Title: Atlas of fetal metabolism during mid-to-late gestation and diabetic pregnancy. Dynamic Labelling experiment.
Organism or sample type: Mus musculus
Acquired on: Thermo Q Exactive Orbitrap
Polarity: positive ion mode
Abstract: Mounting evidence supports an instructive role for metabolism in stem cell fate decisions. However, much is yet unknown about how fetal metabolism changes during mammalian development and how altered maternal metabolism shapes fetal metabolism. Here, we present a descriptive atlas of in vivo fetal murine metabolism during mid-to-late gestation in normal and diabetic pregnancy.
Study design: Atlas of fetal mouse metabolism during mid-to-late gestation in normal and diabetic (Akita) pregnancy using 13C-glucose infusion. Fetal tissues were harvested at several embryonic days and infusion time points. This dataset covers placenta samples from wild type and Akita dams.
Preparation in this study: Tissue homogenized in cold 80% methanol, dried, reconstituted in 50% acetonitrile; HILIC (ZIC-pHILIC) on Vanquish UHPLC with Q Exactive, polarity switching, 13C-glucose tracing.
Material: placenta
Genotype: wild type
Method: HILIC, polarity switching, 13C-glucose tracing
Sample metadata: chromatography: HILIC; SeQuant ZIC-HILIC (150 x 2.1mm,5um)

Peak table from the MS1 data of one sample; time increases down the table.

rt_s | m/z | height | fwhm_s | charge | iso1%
499 | 250.9976 | 2.5e4 | 19 | - | -
499 | 176.9615 | 2.3e4 | 19 | - | -
499 | 270.0999 | 2.2e4 | 16 | - | -
499 | 272.9792 | 2.0e4 | 13 | - | -
499 | 279.1582 | 1.3e4 | 38 | - | -
499 | 157.0970 | 1.0e4 | 238 | - | -
502 | 560.0773 | 7.5e4 | 23 | 1 | 17
502 | 264.0388 | 5.2e4 | 22 | - | -
502 | 214.0138 | 4.9e4 | 26 | - | -
502 | 176.0662 | 4.9e4 | 22 | - | -
502 | 172.0717 | 4.2e4 | 16 | - | -
502 | 245.0607 | 3.6e4 | 22 | - | -
502 | 428.1758 | 2.8e4 | 16 | - | -
502 | 304.0994 | 2.8e4 | 16 | - | -
502 | 360.0596 | 2.4e4 | 16 | - | -
502 | 316.1323 | 2.4e4 | 16 | - | -
502 | 527.0701 | 2.3e4 | 16 | - | -
502 | 324.0446 | 2.3e4 | 19 | - | -
502 | 450.1568 | 2.3e4 | 16 | - | -
502 | 188.0551 | 1.9e4 | 16 | - | -
502 | 593.0872 | 1.7e4 | 13 | - | -
505 | 310.1124 | 8.6e4 | 22 | - | -
505 | 315.0789 | 8.0e4 | 45 | - | -
505 | 175.0823 | 7.9e4 | 16 | - | -
505 | 292.1017 | 6.9e4 | 22 | - | -
505 | 282.1177 | 5.9e4 | 23 | - | -
505 | 347.0240 | 5.1e4 | 13 | - | -
505 | 182.0573 | 4.1e4 | 16 | - | -
505 | 308.0633 | 2.6e4 | 16 | - | -
505 | 112.1082 | 2.1e4 | 80 | - | -
505 | 431.0715 | 2.0e4 | 16 | - | -
505 | 420.1617 | 1.7e4 | 16 | - | -
505 | 143.0393 | 1.6e4 | 90 | - | -
505 | 312.1187 | 1.1e4 | 13 | - | -
505 | 158.1173 | 9.3e3 | 42 | - | -
509 | 450.0174 | 8.7e4 | 19 | - | -
509 | 100.0218 | 7.1e4 | 29 | - | -
509 | 97.0288 | 7.0e4 | 23 | - | -
509 | 140.0106 | 5.6e4 | 23 | - | -
509 | 180.0868 | 4.3e4 | 19 | - | -
509 | 284.0523 | 4.1e4 | 22 | - | -
509 | 213.0152 | 3.1e4 | 19 | - | -
509 | 142.0861 | 3.1e4 | 99 | - | -
509 | 255.0638 | 2.3e4 | 16 | - | -
509 | 145.0606 | 1.9e4 | 20 | - | -
509 | 450.1260 | 1.8e4 | 19 | - | -
509 | 799.3179 | 1.7e4 | 39 | - | -
509 | 431.0451 | 1.7e4 | 16 | - | -
509 | 640.1247 | 1.7e4 | 20 | - | -
509 | 770.2764 | 1.5e4 | 26 | - | -
509 | 916.1405 | 1.4e4 | 13 | - | -
509 | 230.0950 | 1.2e4 | 19 | - | -
509 | 297.0668 | 1.1e4 | 16 | - | -
509 | 471.9992 | 1.0e4 | 13 | - | -
509 | 377.1449 | 9.5e3 | 16 | - | -
509 | 153.1270 | 8.8e3 | 26 | - | -
509 | 357.0546 | 8.8e3 | 19 | - | -
509 | 121.1012 | 7.3e3 | 39 | - | -
512 | 423.1295 | 9.9e4 | 16 | - | -
512 | 290.0195 | 9.7e4 | 16 | - | -
512 | 88.0761 | 9.1e4 | 32 | - | -
512 | 405.0082 | 7.7e4 | 23 | - | -
512 | 216.0138 | 7.4e4 | 19 | - | -
512 | 639.0712 | 7.1e4 | 13 | - | -
512 | 819.1218 | 6.5e4 | 10 | - | -
512 | 234.0244 | 4.3e4 | 16 | - | -
512 | 242.0782 | 3.9e4 | 23 | - | -
512 | 855.0640 | 3.4e4 | 16 | - | -
512 | 260.0522 | 3.3e4 | 19 | - | -
512 | 213.0397 | 3.1e4 | 16 | - | -
512 | 611.0977 | 3.1e4 | 23 | - | -
512 | 112.1163 | 2.8e4 | 139 | - | -
512 | 195.0162 | 2.6e4 | 20 | - | -
512 | 506.0127 | 2.3e4 | 16 | - | -
512 | 878.5495 | 2.1e4 | 23 | - | -
512 | 652.0506 | 2.0e4 | 16 | - | -
512 | 249.0628 | 1.8e4 | 19 | - | -
512 | 646.0421 | 1.4e4 | 13 | - | -
512 | 259.0917 | 1.4e4 | 16 | - | -
512 | 195.1226 | 1.3e4 | 40 | - | -
512 | 160.0603 | 9.9e3 | 75 | - | -
512 | 140.0704 | 9.2e3 | 16 | - | -
515 | 168.0653 | 9.7e4 | 20 | - | -
515 | 212.0864 | 9.4e4 | 36 | - | -
515 | 212.0841 | 9.2e4 | 81 | - | -
515 | 748.2959 | 5.9e4 | 20 | 1 | 30
515 | 239.0310 | 5.7e4 | 20 | - | -
515 | 126.0549 | 3.5e4 | 23 | - | -
515 | 123.0441 | 3.4e4 | 20 | - | -
515 | 210.1069 | 3.1e4 | 16 | - | -
515 | 614.1074 | 2.5e4 | 20 | - | -
515 | 422.0345 | 2.0e4 | 16 | - | -
515 | 372.1889 | 1.9e4 | 19 | - | -
515 | 145.1334 | 1.7e4 | 16 | - | -
515 | 306.0479 | 1.7e4 | 19 | - | -
515 | 426.9896 | 1.7e4 | 13 | - | -
515 | 257.0417 | 1.6e4 | 13 | - | -
515 | 625.1131 | 1.6e4 | 13 | - | -
515 | 442.1836 | 1.5e4 | 13 | - | -
515 | 976.4993 | 1.4e4 | 40 | - | -
